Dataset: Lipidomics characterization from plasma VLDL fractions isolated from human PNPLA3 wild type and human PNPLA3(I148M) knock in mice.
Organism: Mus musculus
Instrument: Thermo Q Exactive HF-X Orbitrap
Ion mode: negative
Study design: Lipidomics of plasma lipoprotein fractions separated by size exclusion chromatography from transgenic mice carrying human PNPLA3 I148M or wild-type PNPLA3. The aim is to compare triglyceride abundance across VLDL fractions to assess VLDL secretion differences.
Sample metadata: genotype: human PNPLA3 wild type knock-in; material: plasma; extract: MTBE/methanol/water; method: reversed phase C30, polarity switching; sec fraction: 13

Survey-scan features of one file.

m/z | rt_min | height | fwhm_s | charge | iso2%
590.8975 | 5.50 | 5.5e4 | 6 | - | -
636.8777 | 5.50 | 5.2e4 | 29 | - | -
508.8933 | 5.51 | 6.8e4 | 35 | - | -
224.9722 | 5.54 | 1.2e5 | 46 | - | -
249.2139 | 5.54 | 6.0e4 | 8 | - | -
540.9238 | 5.56 | 5.9e4 | 80 | - | -
585.9095 | 5.57 | 5.5e4 | 6 | - | -
248.8266 | 5.59 | 6.2e4 | 10 | - | -
262.9899 | 5.59 | 5.6e4 | 11 | - | -
472.9120 | 5.59 | 5.1e4 | 18 | - | -
470.9132 | 5.60 | 5.3e4 | 13 | - | -
456.8980 | 5.62 | 7.8e4 | 142 | - | -
532.9311 | 5.62 | 5.6e4 | 11 | - | -
247.7945 | 5.63 | 6.1e4 | 41 | - | -
522.9101 | 5.63 | 5.9e4 | 42 | - | -
566.8922 | 5.65 | 7.1e4 | 14 | - | -
353.9549 | 5.65 | 6.5e4 | 30 | - | -
572.8219 | 5.65 | 6.0e4 | 16 | - | -
494.8526 | 5.65 | 5.0e4 | 9 | - | -
584.8413 | 5.68 | 5.7e4 | 8 | - | -
222.8976 | 5.68 | 5.6e4 | 17 | - | -
294.9539 | 5.69 | 8.5e4 | 40 | - | -
514.8941 | 5.69 | 7.9e4 | 14 | - | -
239.9029 | 5.69 | 6.0e4 | 14 | - | -
394.8909 | 5.69 | 5.6e4 | 11 | - | -
571.8932 | 5.69 | 4.8e4 | 11 | - | -
576.8828 | 5.71 | 6.4e4 | 26 | - | -
357.0907 | 5.72 | 5.9e4 | 10 | - | -
248.8298 | 5.74 | 5.6e4 | 4 | - | -
225.7956 | 5.74 | 5.3e4 | 8 | - | -
838.9493 | 5.74 | 4.8e4 | 5 | - | -
586.8381 | 5.75 | 8.1e4 | 109 | - | -
634.8806 | 5.75 | 7.8e4 | 16 | - | -
239.0672 | 5.75 | 5.7e4 | 22 | - | -
245.9890 | 5.75 | 5.4e4 | 10 | - | -
248.9493 | 5.77 | 2.1e5 | 11 | - | -
285.9092 | 5.77 | 7.8e4 | 11 | - | -
466.9449 | 5.78 | 9.2e4 | 59 | - | -
490.8586 | 5.78 | 7.0e4 | 8 | - | -
229.0081 | 5.78 | 6.7e4 | 65 | - | -
426.8864 | 5.80 | 7.8e4 | 18 | - | -
224.8034 | 5.80 | 7.0e4 | 11 | - | -
356.9141 | 5.80 | 6.4e4 | 24 | - | -
288.9366 | 5.81 | 5.7e4 | 9 | - | -
229.0375 | 5.84 | 7.1e4 | 10 | - | -
460.8920 | 5.84 | 5.7e4 | 12 | - | -
227.0281 | 5.85 | 6.1e4 | 17 | - | -
262.9897 | 5.85 | 6.0e4 | 8 | - | -
534.8664 | 5.85 | 5.1e4 | 8 | - | -
554.9390 | 5.87 | 5.6e4 | 12 | - | -
243.0604 | 5.87 | 5.5e4 | 24 | - | -
242.1766 | 5.88 | 6.9e4 | 23 | - | -
514.8944 | 5.88 | 5.4e4 | 5 | - | -
486.9522 | 5.90 | 7.7e4 | 103 | - | -
249.0234 | 5.94 | 1.2e5 | 120 | - | -
544.8464 | 5.94 | 5.2e4 | 7 | - | -
548.8827 | 5.96 | 6.4e4 | 5 | - | -
230.0417 | 5.96 | 4.7e4 | 13 | - | -
634.8811 | 5.97 | 6.7e4 | 8 | - | -
587.9071 | 5.97 | 5.7e4 | 5 | - | -
376.0679 | 5.99 | 5.2e4 | 19 | - | -
494.8718 | 5.99 | 4.8e4 | 17 | - | -
508.8928 | 6.00 | 7.0e4 | 9 | - | -
636.8779 | 6.00 | 5.0e4 | 12 | - | -
346.9974 | 6.02 | 7.3e4 | 64 | - | -
452.9235 | 6.02 | 6.3e4 | 13 | - | -
494.8532 | 6.02 | 5.9e4 | 13 | - | -
316.0963 | 6.03 | 7.7e4 | 14 | - | -
584.8411 | 6.03 | 5.5e4 | 13 | - | -
426.8863 | 6.05 | 4.8e4 | 6 | - | -
394.8909 | 6.06 | 5.4e4 | 10 | - | -
472.9113 | 6.09 | 7.3e4 | 12 | - | -
504.8781 | 6.11 | 5.0e4 | 17 | - | -
522.9103 | 6.11 | 5.0e4 | 12 | - | -
632.8825 | 6.12 | 6.1e4 | 18 | - | -
486.9521 | 6.15 | 9.5e4 | 36 | - | -
304.9143 | 6.15 | 6.7e4 | 12 | - | -
534.8668 | 6.15 | 5.8e4 | 9 | - | -
514.8940 | 6.15 | 5.7e4 | 29 | - | -
396.8917 | 6.15 | 4.9e4 | 14 | - | -
353.9551 | 6.20 | 6.3e4 | 8 | - | -
294.9540 | 6.20 | 6.3e4 | 17 | - | -
244.0554 | 6.21 | 6.8e4 | 35 | - | -
532.9321 | 6.21 | 6.3e4 | 12 | - | -
494.8528 | 6.21 | 6.3e4 | 10 | - | -
219.0984 | 6.21 | 6.0e4 | 45 | - | -
229.0081 | 6.21 | 5.2e4 | 27 | - | -
251.0918 | 6.21 | 5.2e4 | 8 | - | -
248.8291 | 6.23 | 8.4e4 | 40 | - | -
472.9113 | 6.23 | 4.8e4 | 6 | - | -
272.0508 | 6.24 | 5.2e4 | 10 | - | -
250.9806 | 6.26 | 7.0e4 | 14 | - | -
362.8762 | 6.26 | 6.7e4 | 13 | - | -
222.8977 | 6.26 | 5.2e4 | 14 | - | -
357.0906 | 6.27 | 6.7e4 | 29 | - | -
668.8419 | 6.29 | 4.7e4 | 12 | - | -
244.1140 | 6.30 | 6.1e4 | 12 | - | -
506.8723 | 6.31 | 8.2e4 | 12 | - | -
346.8599 | 6.31 | 7.1e4 | 41 | - | -
212.9649 | 6.33 | 6.8e4 | 68 | - | -
221.8006 | 6.33 | 6.0e4 | 16 | - | -
371.8764 | 6.36 | 7.8e4 | 12 | - | -
390.8219 | 6.36 | 4.8e4 | 10 | - | -
249.1195 | 6.39 | 7.0e4 | 29 | - | -
359.1080 | 6.39 | 5.3e4 | 13 | - | -
233.9310 | 6.40 | 1.7e5 | 7 | - | -
236.9297 | 6.40 | 1.2e5 | 23 | - | -
224.9692 | 6.40 | 1.2e5 | 63 | - | -
347.8759 | 6.40 | 1.0e5 | 23 | - | -
392.8198 | 6.42 | 8.1e4 | 11 | - | -
346.8842 | 6.42 | 7.7e4 | 9 | - | -
480.9607 | 6.45 | 8.0e4 | 42 | - | -
426.8866 | 6.46 | 6.9e4 | 26 | - | -
219.0984 | 6.48 | 7.9e4 | 10 | - | -
666.8439 | 6.48 | 7.6e4 | 20 | - | -
534.8667 | 6.48 | 6.5e4 | 5 | - | -
572.8218 | 6.48 | 6.1e4 | 10 | - | -
640.8103 | 6.49 | 1.4e5 | 89 | - | -
688.7872 | 6.49 | 7.0e4 | 14 | - | -
505.9038 | 6.49 | 6.7e4 | 31 | - | -
470.9392 | 6.52 | 2.1e5 | 89 | - | -
536.9296 | 6.52 | 2.1e5 | 70 | - | -
550.9453 | 6.52 | 1.6e5 | 70 | - | -
658.8202 | 6.52 | 1.4e5 | 30 | - | -
534.9315 | 6.52 | 1.4e5 | 26 | - | -
552.9426 | 6.52 | 1.4e5 | 21 | - | -
610.8431 | 6.52 | 1.4e5 | 11 | - | -
668.8420 | 6.52 | 1.1e5 | 22 | - | -
576.8826 | 6.52 | 1.0e5 | 88 | - | -
644.8048 | 6.52 | 9.2e4 | 46 | - | -
690.7839 | 6.52 | 7.2e4 | 27 | - | -
242.1765 | 6.52 | 6.8e4 | 7 | - | -
598.9223 | 6.52 | 6.7e4 | 7 | - | -
590.8327 | 6.52 | 5.3e4 | 12 | - | -
506.8970 | 6.54 | 2.1e5 | 83 | - | -
652.8291 | 6.54 | 1.9e5 | 75 | - | -
540.8578 | 6.54 | 1.7e5 | 70 | - | -
456.8982 | 6.54 | 9.6e4 | 84 | - | -
554.9394 | 6.54 | 9.3e4 | 19 | - | -
494.8528 | 6.54 | 7.2e4 | 11 | - | -
243.0604 | 6.54 | 6.1e4 | 22 | - | -
538.9267 | 6.55 | 1.9e5 | 66 | - | -
208.0726 | 6.55 | 7.4e4 | 18 | - | -
472.9116 | 6.55 | 7.3e4 | 17 | - | -
519.9190 | 6.55 | 5.4e4 | 12 | - | -
362.9415 | 6.55 | 5.1e4 | 5 | - | -
212.8818 | 6.58 | 9.1e4 | 10 | - | -
311.1692 | 6.60 | 1.1e5 | 45 | - | -
272.0509 | 6.60 | 8.5e4 | 20 | - | -
490.8586 | 6.60 | 8.0e4 | 40 | - | -
470.9131 | 6.60 | 7.1e4 | 41 | - | -
607.8526 | 6.60 | 6.7e4 | 12 | - | -
376.0679 | 6.60 | 6.5e4 | 24 | - | -
392.8199 | 6.60 | 6.0e4 | 10 | - | -
838.9485 | 6.60 | 5.3e4 | 16 | - | -
458.8948 | 6.61 | 1.1e5 | 82 | - | -
844.9483 | 6.61 | 1.1e5 | 39 | - | -
230.9560 | 6.61 | 6.8e4 | 10 | - | -
540.9238 | 6.63 | 9.2e4 | 27 | - | -
248.8277 | 6.63 | 8.4e4 | 17 | - | -
670.8384 | 6.63 | 8.3e4 | 19 | - | -
249.9630 | 6.63 | 7.8e4 | 7 | - | -
239.0672 | 6.63 | 7.2e4 | 10 | - | -
460.8920 | 6.63 | 6.7e4 | 34 | - | -
346.8843 | 6.63 | 5.8e4 | 10 | - | -
688.9580 | 6.63 | 5.8e4 | 9 | - | -
372.1273 | 6.63 | 5.4e4 | 7 | - | -
354.3022 | 6.64 | 1.0e5 | 8 | - | -
556.8711 | 6.64 | 9.6e4 | 33 | - | -
249.9640 | 6.64 | 8.5e4 | 6 | - | -
346.9974 | 6.66 | 8.9e4 | 49 | - | -
250.9805 | 6.66 | 6.2e4 | 20 | - | -
253.1448 | 6.66 | 5.6e4 | 7 | - | -
353.9548 | 6.66 | 5.6e4 | 5 | - | -
294.9540 | 6.67 | 9.3e4 | 11 | - | -
372.1140 | 6.67 | 6.8e4 | 15 | - | -
244.1139 | 6.67 | 6.4e4 | 15 | - | -
237.0757 | 6.68 | 6.5e4 | 8 | - | -
219.0984 | 6.70 | 5.6e4 | 5 | - | -
588.8356 | 6.71 | 1.1e5 | 26 | - | -
212.9649 | 6.73 | 5.7e4 | 7 | - | -
466.9450 | 6.74 | 1.1e5 | 42 | - | -
586.8380 | 6.74 | 1.1e5 | 33 | - | -
660.8158 | 6.74 | 5.2e4 | 6 | - | -
634.8810 | 6.76 | 1.1e5 | 59 | - | -
249.2140 | 6.76 | 7.7e4 | 5 | - | -
201.0989 | 6.76 | 7.6e4 | 15 | - | -
587.9069 | 6.76 | 7.5e4 | 34 | - | -
619.8710 | 6.76 | 6.3e4 | 8 | - | -
301.5251 | 6.76 | 5.9e4 | 36 | - | -
544.8481 | 6.76 | 5.1e4 | 8 | - | -
571.8937 | 6.77 | 8.8e4 | 18 | - | -
470.9132 | 6.77 | 8.1e4 | 28 | - | -
574.8182 | 6.77 | 7.4e4 | 7 | - | -
490.8589 | 6.77 | 7.1e4 | 15 | - | -
384.9487 | 6.77 | 6.6e4 | 29 | - | -
550.8805 | 6.79 | 2.0e5 | 70 | - | -
632.8837 | 6.79 | 1.2e5 | 13 | - | -
621.8680 | 6.79 | 1.0e5 | 17 | - | -
325.1845 | 6.79 | 1.0e5 | 72 | - | -
